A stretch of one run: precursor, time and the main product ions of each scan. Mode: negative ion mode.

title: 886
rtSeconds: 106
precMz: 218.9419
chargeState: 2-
mass: [59.0041,60.7304,115.7490,129.8667,132.9907,135.0251,143.5341,154.9918,160.8420,170.9873,174.9895,175.0375,178.9928,185.4003,190.9907,191.0113,195.7723,198.9822,198.9991,201.8350,202.8882,215.9798]
i: [78,156,71,234,97,91,75,150,548,272,999,225,355,73,262,85,80,385,445,262,101,818]

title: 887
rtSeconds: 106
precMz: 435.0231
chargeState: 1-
mass: [65.9671,215.9605,215.9955,227.0488,228.0508,233.0063,301.7037,327.0072,347.0104,367.0185,374.9868,395.0015,415.0207,435.0232]
i: [5,27,10,10,8,7,9,21,17,14,6,6,22,999]

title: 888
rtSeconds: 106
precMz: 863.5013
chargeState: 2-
mass: [60.5609,75.8355,76.9105,83.8807,88.3759,91.6520,95.4493,149.3713,151.7181,199.0525,213.0151,219.0261,347.0952,435.0238,471.5718]
i: [282,241,299,220,213,220,230,214,216,238,783,999,223,330,210]

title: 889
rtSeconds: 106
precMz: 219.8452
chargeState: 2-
mass: [60.5605,129.8664,160.8414,161.8567,181.8966,184.8763,201.8344,201.8794,202.8866,219.8454]
i: [7,27,43,6,5,14,20,8,15,999]

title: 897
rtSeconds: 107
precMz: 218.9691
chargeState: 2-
mass: [60.7273,82.2023,109.0402,127.8691,129.8663,132.9899,154.9915,160.8414,170.9872,171.0047,174.9896,175.0359,178.9924,184.8764,190.9903,198.9817,199.0001,202.8873,213.0385,215.9993,216.0264,231.7246]
i: [153,84,90,86,198,183,137,511,227,106,999,182,292,90,179,391,414,118,96,434,403,97]

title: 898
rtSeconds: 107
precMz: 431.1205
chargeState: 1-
mass: [78.9578,87.0077,96.9594,125.0964,143.0489,155.0386,160.8416,163.0162,171.0564,173.0578,199.0373,211.0696,217.0744,217.1003,231.0087,231.0750,311.1685,340.4082,370.9967,390.9914,411.0083,431.1227]
i: [68,33,42,30,51,30,40,40,73,418,644,27,121,51,74,999,36,26,39,52,110,230]

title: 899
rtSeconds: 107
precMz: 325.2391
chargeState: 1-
mass: [183.0118,184.0197,197.0275,198.0352,212.0512,281.2491,307.2278,325.2345]
i: [301,129,999,564,113,225,163,699]

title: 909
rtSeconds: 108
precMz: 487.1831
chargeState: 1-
mass: [73.0397,85.0399,160.8415,160.8903,162.8390,173.0580,215.8121,259.1068,313.1164,424.7696,467.0161,481.8086,487.1843]
i: [701,98,52,29,27,83,332,999,37,30,28,28,607]

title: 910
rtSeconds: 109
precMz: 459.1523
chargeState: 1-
mass: [78.9578,191.1074,219.1213,219.1473,245.0909,253.0626,459.1511]
i: [49,466,47,27,999,50,237]

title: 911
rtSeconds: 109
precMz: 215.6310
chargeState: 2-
mass: [122.8935,125.8724,126.8804,127.8695,128.9952,153.1275,157.8625,166.9919,170.8703,171.1024,182.8607,194.9873,195.0068,197.1182,219.1259]
i: [23,999,77,43,25,42,253,59,37,25,22,77,29,27,41]

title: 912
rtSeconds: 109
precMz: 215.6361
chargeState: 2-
mass: [60.9108,60.9137,122.8931,125.8724,126.8802,127.8693,128.9952,153.1276,157.8625,166.9924,170.8704,171.1022,182.8580,194.9876,195.0054,197.1174]
i: [21,23,26,999,63,42,22,41,266,40,50,31,24,89,22,24]

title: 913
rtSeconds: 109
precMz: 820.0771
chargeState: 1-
mass: [60.9080,60.9114,61.9871,81.0728,207.2227,284.1863,517.0020,584.3765,653.2952,701.6786,820.0732]
i: [333,284,147,151,153,167,157,211,154,209,999]

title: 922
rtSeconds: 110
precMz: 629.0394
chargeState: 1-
mass: [106.9414,219.1275,219.1519,347.0142,353.3858,416.0248,481.0090,609.0355,629.0394]
i: [14,28,39,20,14,18,18,27,999]

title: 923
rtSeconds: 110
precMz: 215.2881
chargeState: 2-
mass: [87.0080,116.9948,122.8930,125.8725,126.8809,127.8693,128.9947,153.1276,157.8627,159.0421,166.9925,169.1587,170.8714,171.1022,182.8585,194.9872,195.0064,197.1182,219.1199]
i: [20,24,33,999,65,52,41,52,262,30,81,35,32,32,71,122,38,47,27]

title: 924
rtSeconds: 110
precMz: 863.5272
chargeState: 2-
mass: [219.1248,219.1506,235.0633,246.0858,367.0129,407.5934,435.0183,629.0394,649.0454,817.7443]
i: [444,785,243,241,276,246,999,291,275,259]

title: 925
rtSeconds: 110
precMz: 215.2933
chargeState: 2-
mass: [59.0127,60.5580,78.9178,125.8724,126.8802,127.8693,128.9946,153.1278,157.8628,159.0421,166.9918,169.1593,170.8701,171.1021,182.8592,194.9870,195.0064,197.1186,219.1290]
i: [27,23,27,999,67,54,38,43,252,29,75,23,44,34,51,115,29,28,61]

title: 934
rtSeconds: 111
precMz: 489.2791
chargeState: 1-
mass: [78.9578,95.0153,155.8598,160.8421,162.8385,205.1597,219.1169,219.1414,221.1542,245.9881,260.1110,283.1110,313.1225,448.9907,456.8606,469.0241,489.2783]
i: [19,14,16,16,28,21,32,33,30,15,16,25,18,20,18,17,999]

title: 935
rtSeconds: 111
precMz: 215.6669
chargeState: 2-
mass: [122.8936,125.8725,126.8803,127.8690,153.1277,157.8626,159.0417,166.9918,170.8701,171.1021,194.9870,197.1176,219.1425]
i: [27,999,70,36,24,280,28,45,35,21,77,22,43]

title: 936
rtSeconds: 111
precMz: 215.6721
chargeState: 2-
mass: [60.7892,125.8724,126.8802,127.8693,153.1275,157.8624,159.0430,166.9922,170.8708,171.1019,194.9869,195.0062,197.1172]
i: [23,999,77,54,35,287,27,42,39,28,65,25,25]

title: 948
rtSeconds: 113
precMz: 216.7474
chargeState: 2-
mass: [53.3915,60.6182,68.9947,96.9043,125.8725,126.8725,128.9954,133.0454,145.0268,149.0011,156.8950,156.9913,157.8616,166.9926,172.9925,173.9654,176.9956,184.8588,188.9973,189.0160,194.1036,197.0032]
i: [55,100,136,57,521,116,63,145,465,60,73,61,84,78,999,55,117,69,82,86,51,170]

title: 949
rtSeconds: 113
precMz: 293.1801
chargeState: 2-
mass: [60.6162,79.9565,96.9591,217.5229,217.5486,252.9880,272.9961,293.1797]
i: [11,10,451,25,14,28,26,999]

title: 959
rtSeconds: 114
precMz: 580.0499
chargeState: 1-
mass: [60.9128,60.9161,78.9577,125.8731,131.1086,166.9315,214.9359,222.7818,301.7057,367.0345,432.0208,491.0408,559.0346,560.0422,580.0500]
i: [13,10,10,9,9,7,6,7,14,92,10,15,21,21,999]

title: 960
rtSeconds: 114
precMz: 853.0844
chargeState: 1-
mass: [112.0606,131.0535,370.1744,789.4219,836.6636,853.0840]
i: [213,250,251,246,241,999]

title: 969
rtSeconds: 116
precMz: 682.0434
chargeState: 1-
mass: [60.9111,112.8614,143.0106,213.0143,239.0126,301.7041,453.0328,472.6591,650.0546,682.0414]
i: [77,36,172,339,40,71,999,37,102,490]

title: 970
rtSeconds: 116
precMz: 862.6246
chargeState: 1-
mass: [85.8943,213.0142,215.8096,239.9928,253.2803,401.7215,583.5598]
i: [72,193,999,83,90,81,84]

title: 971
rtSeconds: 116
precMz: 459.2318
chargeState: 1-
mass: [60.9144,78.9581,160.8415,162.8383,185.0583,191.1074,245.0909,253.0637,277.2158,301.7060,459.2316]
i: [26,38,21,21,22,256,930,107,21,22,999]

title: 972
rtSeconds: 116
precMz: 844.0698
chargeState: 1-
mass: [160.8425,216.9054,273.9648,399.2011,550.6457,585.1814,593.1074]
i: [148,999,119,125,140,135,130]

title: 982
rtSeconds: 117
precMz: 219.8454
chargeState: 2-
mass: [129.8665,160.8414,161.8563,166.8660,184.8760,201.8347,201.8797,202.8865,219.8454]
i: [20,38,5,6,14,26,11,16,999]

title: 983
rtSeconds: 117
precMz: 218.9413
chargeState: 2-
mass: [60.7661,127.8691,129.8667,132.9902,135.0239,154.9914,158.8924,160.8417,161.8570,170.9869,174.9893,175.0369,178.9921,190.9914,198.9816,198.9993,201.8345,201.8787,202.8861,215.6925,215.7190,237.8559]
i: [191,101,370,146,131,106,105,587,103,294,999,205,349,241,311,446,369,111,194,348,639,103]

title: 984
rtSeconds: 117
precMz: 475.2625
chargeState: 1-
mass: [78.9580,162.8383,205.1602,213.0148,218.9510,218.9768,269.0620,269.0952,278.2208,285.1258,394.9875,402.4582,414.9782,434.9953,475.2643]
i: [999,53,231,85,84,155,79,678,250,112,42,44,70,48,964]

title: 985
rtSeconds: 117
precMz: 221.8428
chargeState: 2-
mass: [123.9010,154.0613,154.9918,162.8386,176.8365,177.0335,184.8761,186.8725,201.8799,203.8322,203.8758,204.8831,218.9616,221.8424]
i: [7,6,12,56,19,6,9,7,6,24,6,10,17,999]

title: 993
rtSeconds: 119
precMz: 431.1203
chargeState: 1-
mass: [57.0086,78.9582,96.9588,130.8516,142.9077,143.0498,160.8421,171.0565,173.0578,199.0374,211.0710,212.1875,231.0108,231.0751,237.9191,311.1695,390.9921,411.0017,412.0144,431.1193]
i: [56,57,30,21,24,45,41,68,402,606,21,22,46,999,24,50,50,113,30,213]

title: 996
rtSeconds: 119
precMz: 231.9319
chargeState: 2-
mass: [60.9179,84.9375,99.9249,100.9326,113.9404,115.9198,116.9277,127.8697,129.9356,142.9437,143.9511,144.9225,147.9460,157.9305,159.0416,159.8593,175.9415,181.8970,186.9340,187.9418,204.8840,218.9239]
i: [140,179,937,427,121,492,480,547,299,344,468,241,136,134,122,167,999,259,444,552,178,138]

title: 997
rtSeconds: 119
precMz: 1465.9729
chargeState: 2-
mass: [104.5077,109.3676,149.9238,168.7151,301.7144,428.4608,531.9725,602.9220,709.1183,1033.9454]
i: [276,277,272,315,759,353,315,314,999,318]

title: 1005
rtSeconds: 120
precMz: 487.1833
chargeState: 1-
mass: [56.0519,73.0397,85.0397,160.8424,173.0576,215.8059,215.8317,259.1067,487.1826]
i: [31,739,76,34,127,245,68,999,644]

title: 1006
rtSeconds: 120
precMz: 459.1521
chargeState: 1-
mass: [78.9579,160.8417,162.8386,191.1077,219.1175,219.1428,245.0911,253.0643,459.1520]
i: [42,26,32,200,26,40,999,86,243]

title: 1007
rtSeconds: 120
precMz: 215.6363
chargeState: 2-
mass: [125.8724,126.8805,127.8696,153.1274,157.8625,159.0421,166.9913,170.8707,182.8600,194.9878,219.1350]
i: [999,72,37,20,272,21,45,38,21,62,43]

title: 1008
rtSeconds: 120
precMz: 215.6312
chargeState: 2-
mass: [60.9141,122.8934,125.8724,126.8803,127.8696,153.1284,157.8625,166.9926,170.8702,194.9874]
i: [31,26,999,70,41,28,271,47,40,63]

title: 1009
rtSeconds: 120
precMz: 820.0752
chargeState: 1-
mass: [59.9947,60.9085,60.9115,167.9031,197.9365,386.2667,426.7385,701.8359,701.9578,820.0708]
i: [155,309,337,143,170,161,165,244,249,999]

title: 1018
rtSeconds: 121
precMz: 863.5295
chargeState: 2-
mass: [213.0136,219.1425,387.0216,435.0155,580.0454,629.0366,649.0413,650.0523]
i: [274,999,249,590,311,378,435,494]

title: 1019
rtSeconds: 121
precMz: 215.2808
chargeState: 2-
mass: [122.8938,125.8724,126.8803,127.8698,128.9944,153.1280,157.8626,159.0421,166.9926,170.8705,171.1024,182.8579,194.9874,195.0065,197.1174,219.1434]
i: [27,999,62,32,28,34,266,27,63,35,25,57,110,30,24,55]

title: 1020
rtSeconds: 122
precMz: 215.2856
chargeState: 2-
mass: [60.9170,116.9951,122.8936,125.8724,126.8802,127.8697,128.9944,153.1277,157.8626,159.0425,166.9921,170.8708,171.1026,182.8598,194.9875,195.0063,197.1184]
i: [34,22,25,999,69,28,27,42,246,35,78,35,21,50,95,23,33]

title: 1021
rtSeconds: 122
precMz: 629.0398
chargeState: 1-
mass: [60.9132,60.9166,109.0749,110.8516,143.8520,160.8412,215.0856,416.0312,629.0397]
i: [16,39,13,12,15,18,223,16,999]

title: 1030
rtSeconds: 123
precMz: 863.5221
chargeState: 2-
mass: [60.9015,85.8192,86.1754,97.5852,109.8286,159.6702,171.5655,213.0151,215.1294,435.0202,893.5667]
i: [124,53,55,67,50,54,62,127,999,67,60]

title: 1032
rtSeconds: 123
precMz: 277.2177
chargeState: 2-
mass: [55.1258,57.2719,59.0128,60.6657,64.1089,73.0092,121.0285,126.9947,144.2510,162.4706,183.8334,201.0111,216.7313,216.7571,216.9892,228.9895,233.0072,236.9946,256.9851,277.2177]
i: [11,11,18,24,13,10,26,29,11,12,19,36,23,75,14,35,10,19,60,999]

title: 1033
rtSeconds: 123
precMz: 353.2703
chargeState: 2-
mass: [60.6631,72.0206,79.9562,85.0284,96.9592,102.9475,122.9749,146.9380,216.7259,216.7532,266.9874,281.2518,291.2673,292.9870,297.2437,309.2793,311.1689,311.2603,312.9915,332.9951,335.2588,353.2700]
i: [36,26,43,34,698,32,57,27,88,85,37,26,24,26,29,42,39,59,38,73,179,999]

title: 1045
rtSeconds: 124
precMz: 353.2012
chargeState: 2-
mass: [57.0338,60.6650,72.0207,79.9565,85.0287,96.9592,122.9752,124.6076,146.9384,216.7412,266.9873,291.2710,292.9849,293.2515,297.2446,309.2803,311.1691,311.2603,312.9900,332.9946,335.2596,353.2023]
i: [9,16,15,19,11,331,24,9,16,76,14,9,14,12,11,21,28,23,17,25,69,999]

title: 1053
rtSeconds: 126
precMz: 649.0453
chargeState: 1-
mass: [128.0650,144.8725,213.0150,215.2035,215.2251,347.0125,367.0203,387.0251,435.0226,521.0222,580.0486,581.5869,629.0386,649.0461]
i: [13,13,32,11,184,22,21,13,195,16,12,13,33,999]

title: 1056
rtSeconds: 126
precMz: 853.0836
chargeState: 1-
mass: [74.9812,77.8848,219.0395,270.7695,304.3770,319.8225,458.7448,739.2162,853.0860]
i: [230,174,920,224,197,223,219,283,999]

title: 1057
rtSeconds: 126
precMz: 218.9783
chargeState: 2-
mass: [57.3807,60.5618,82.4717,127.8694,128.8703,129.8665,132.9898,133.6988,154.9926,160.8419,170.9869,174.9897,175.0377,178.9921,179.0104,190.9918,198.9807,198.9999,201.8344,201.8801,202.8855]
i: [90,134,83,158,109,294,121,80,95,570,247,999,162,298,86,298,442,426,385,134,186]

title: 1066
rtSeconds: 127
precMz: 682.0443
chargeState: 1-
mass: [60.9104,92.9948,143.0109,213.0148,221.7850,229.0094,268.1435,453.0338,650.0576,682.0417]
i: [54,35,150,354,36,58,30,999,121,514]

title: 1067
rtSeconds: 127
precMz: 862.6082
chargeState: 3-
mass: [701.7413]
i: [999]

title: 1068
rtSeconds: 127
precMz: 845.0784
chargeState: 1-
mass: [218.1599,336.2272,584.8942,782.7255,786.0883,845.0741]
i: [999,168,152,169,154,599]

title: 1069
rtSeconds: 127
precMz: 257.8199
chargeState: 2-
mass: [218.1559,219.8455,221.8425,257.8204]
i: [28,486,999,25]

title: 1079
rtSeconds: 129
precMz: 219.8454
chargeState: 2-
mass: [129.8665,160.8417,161.8566,166.8661,184.8761,201.8347,201.8800,202.8868,219.8455]
i: [19,37,6,6,12,26,10,16,999]

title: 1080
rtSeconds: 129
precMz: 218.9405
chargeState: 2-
mass: [60.5899,61.9875,86.2375,127.8696,128.8698,129.8664,132.9897,152.9939,154.9919,160.8418,166.8656,170.9866,174.9895,175.0373,178.9917,184.8762,190.9917,198.9829,198.9998,201.8350,201.8791,202.8871]
i: [112,132,96,210,117,400,177,98,105,881,116,303,999,258,421,119,244,410,528,504,137,241]

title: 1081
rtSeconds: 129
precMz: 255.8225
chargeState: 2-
mass: [112.9847,219.8454]
i: [24,999]

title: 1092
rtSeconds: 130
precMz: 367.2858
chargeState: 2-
mass: [60.5616,63.9718,82.3057,85.8216,96.9592,120.7918,130.2554,142.1431,199.5578,219.0901,279.0247,305.2870,307.0027,307.2706,308.8416,323.2964,325.1859,327.0078,347.0110,349.2753,355.3506,367.2875]
i: [34,26,27,26,111,26,26,27,32,94,33,41,41,29,27,274,101,118,176,237,30,999]

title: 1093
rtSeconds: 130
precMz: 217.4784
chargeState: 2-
mass: [60.5588,68.9947,125.8727,126.8727,127.8695,128.8770,145.0263,159.8596,172.8682,172.9922,173.9967,181.8978,197.0021,219.0767]
i: [21,35,49,30,999,69,111,276,29,190,21,71,28,58]

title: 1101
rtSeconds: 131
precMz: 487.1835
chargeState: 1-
mass: [73.0397,85.0398,173.0579,215.8151,259.1066,325.1861,470.0137,487.1829]
i: [664,91,97,356,999,41,32,663]

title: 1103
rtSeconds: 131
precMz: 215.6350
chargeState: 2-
mass: [122.8934,125.8725,126.8803,127.8694,157.8626,166.9919,170.8701,194.9883,219.1359]
i: [27,999,87,30,264,36,46,56,42]

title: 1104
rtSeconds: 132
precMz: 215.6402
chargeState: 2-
mass: [60.9137,122.8934,125.8724,126.8802,127.8693,128.9948,153.1279,157.8625,166.9922,170.8701,194.9877]
i: [22,27,999,77,36,22,21,283,35,32,57]

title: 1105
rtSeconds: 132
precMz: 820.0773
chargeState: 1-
mass: [60.9097,60.9130,125.0451,132.8905,296.8353,361.8004,529.2556,701.9671,820.0745]
i: [228,213,156,121,114,131,122,205,999]

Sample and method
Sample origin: Danio rerio
Mass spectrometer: Thermo Q Exactive HF-X Orbitrap
Preparation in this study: Whole zebrafish (4 weeks) homogenized in MTBE/methanol/water; upper phase dried, reconstituted in IPA. Reversed-phase C18 UPLC, Q Exactive, positive/negative switching, data-dependent MS/MS; LipidSearch.
Study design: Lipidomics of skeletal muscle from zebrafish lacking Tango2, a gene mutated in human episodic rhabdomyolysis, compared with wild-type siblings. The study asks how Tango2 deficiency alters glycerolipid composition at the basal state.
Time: 4 weeks
Material: muscle
Genotype: tango2 mutant
Method: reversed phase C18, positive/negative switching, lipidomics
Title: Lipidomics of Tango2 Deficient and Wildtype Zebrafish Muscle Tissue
